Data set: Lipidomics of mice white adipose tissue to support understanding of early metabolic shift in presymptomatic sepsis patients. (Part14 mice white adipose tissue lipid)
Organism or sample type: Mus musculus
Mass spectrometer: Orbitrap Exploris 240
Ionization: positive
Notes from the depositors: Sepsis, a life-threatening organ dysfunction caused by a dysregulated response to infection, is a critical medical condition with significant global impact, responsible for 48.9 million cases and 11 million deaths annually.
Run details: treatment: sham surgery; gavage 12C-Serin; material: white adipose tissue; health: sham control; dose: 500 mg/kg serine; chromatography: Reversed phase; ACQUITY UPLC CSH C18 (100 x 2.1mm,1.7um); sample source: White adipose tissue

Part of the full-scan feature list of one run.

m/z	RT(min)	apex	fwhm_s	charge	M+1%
438.378	13.19	6.0e5	7	-	-
823.605	13.20	1.7e6	3	-	-
807.092	13.20	1.5e6	3	-	-
787.079	13.20	1.2e6	9	-	-
227.449	13.20	1.1e6	5	-	-
765.313	13.20	1.1e6	4	-	-
371.101	13.20	1.1e6	5	-	-
738.042	13.20	9.9e5	5	-	-
796.461	13.20	9.4e5	6	-	-
780.573	13.20	8.5e5	8	-	-
1026.281	13.21	1.5e6	3	-	-
790.581	13.21	1.4e6	7	-	-
743.547	13.21	9.3e5	8	-	-
805.592	13.21	8.8e5	7	-	-
869.649	13.21	8.6e5	6	-	-
776.069	13.22	1.3e6	5	-	-
781.455	13.22	9.8e5	4	-	-
759.563	13.22	8.8e5	3	-	-
735.539	13.22	8.7e5	3	-	-
814.634	13.22	7.9e5	3	-	-
754.890	13.22	7.3e5	9	-	-
624.237	13.24	1.9e6	5	1	46
808.969	13.24	1.2e6	4	-	-
876.305	13.24	1.1e6	3	-	-
825.356	13.24	1.1e6	4	-	-
832.609	13.24	1.0e6	3	-	-
825.231	13.24	8.4e5	3	-	-
890.654	13.24	7.8e5	5	-	-
482.405	13.24	6.0e5	9	-	-
794.209	13.25	1.4e6	3	-	-
789.080	13.25	1.2e6	6	-	-
779.574	13.25	1.2e6	6	-	-
709.501	13.25	1.1e6	4	-	-
750.557	13.25	1.1e6	8	-	-
834.255	13.25	9.5e5	3	1	74
389.397	13.25	9.2e5	21	-	-
779.699	13.25	8.8e5	2	-	-
821.604	13.25	8.6e5	6	-	-
769.453	13.25	7.8e5	7	-	-
816.225	13.26	7.8e5	6	-	-
794.335	13.26	7.6e5	6	-	-
796.209	13.26	7.6e5	5	-	-
783.201	13.26	7.0e5	5	-	-
766.341	13.26	6.8e5	4	-	-
999.293	13.26	6.6e5	11	-	-
756.225	13.26	6.2e5	6	3	146
936.750	13.26	6.2e5	9	-	-
828.609	13.26	4.9e5	9	-	-
867.010	13.26	4.7e5	5	-	-
730.598	13.27	1.6e6	3	1	58
744.615	13.27	1.4e6	3	-	-
723.496	13.27	1.1e6	3	-	-
805.216	13.27	8.2e5	3	-	-
843.495	13.27	7.9e5	5	-	-
861.631	13.27	7.4e5	6	-	-
792.137	13.27	6.3e5	9	-	-
827.107	13.27	6.2e5	5	-	-
784.954	13.27	6.0e5	5	-	-
836.112	13.27	5.9e5	6	2	162
867.136	13.27	5.8e5	4	-	-
748.439	13.27	4.4e5	4	-	-
707.523	13.28	2.0e6	4	-	-
1104.264	13.28	1.4e6	5	-	-
812.471	13.28	1.0e6	5	-	-
775.908	13.28	8.8e5	7	3	157
850.626	13.28	8.7e5	3	-	-
799.589	13.28	8.4e5	5	-	-
772.570	13.28	7.8e5	8	-	-
803.091	13.28	6.0e5	6	-	-
768.009	13.28	5.7e5	6	-	-
765.572	13.28	5.6e5	7	-	-
812.599	13.28	5.5e5	10	-	-
730.540	13.28	5.3e5	7	-	-
764.672	13.28	5.3e5	5	-	-
841.493	13.28	5.2e5	6	-	-
756.669	13.28	4.7e5	9	-	-
780.799	13.28	4.7e5	5	-	-
927.488	13.28	4.6e5	4	-	-
1049.207	13.28	4.5e5	3	-	-
783.578	13.28	4.5e5	6	-	-
915.678	13.28	4.4e5	11	-	-
780.685	13.28	4.4e5	6	-	-
799.668	13.28	4.3e5	4	-	-
942.696	13.28	4.1e5	3	-	-
787.246	13.28	4.1e5	5	-	-
770.445	13.28	4.0e5	5	-	-
709.515	13.29	9.7e5	25	-	-
798.589	13.29	8.9e5	6	-	-
773.653	13.29	8.2e5	4	-	-
777.252	13.29	7.6e5	3	-	-
1297.345	13.29	6.9e5	4	1	106
780.909	13.29	6.8e5	6	-	-
766.235	13.29	6.7e5	10	3	89
812.348	13.29	5.1e5	3	-	-
808.720	13.29	5.0e5	7	-	-
1296.343	13.29	4.8e5	5	-	-
845.245	13.29	4.6e5	5	-	-
759.896	13.29	4.6e5	7	-	-
856.630	13.29	4.3e5	5	-	-
769.345	13.29	4.2e5	7	-	-
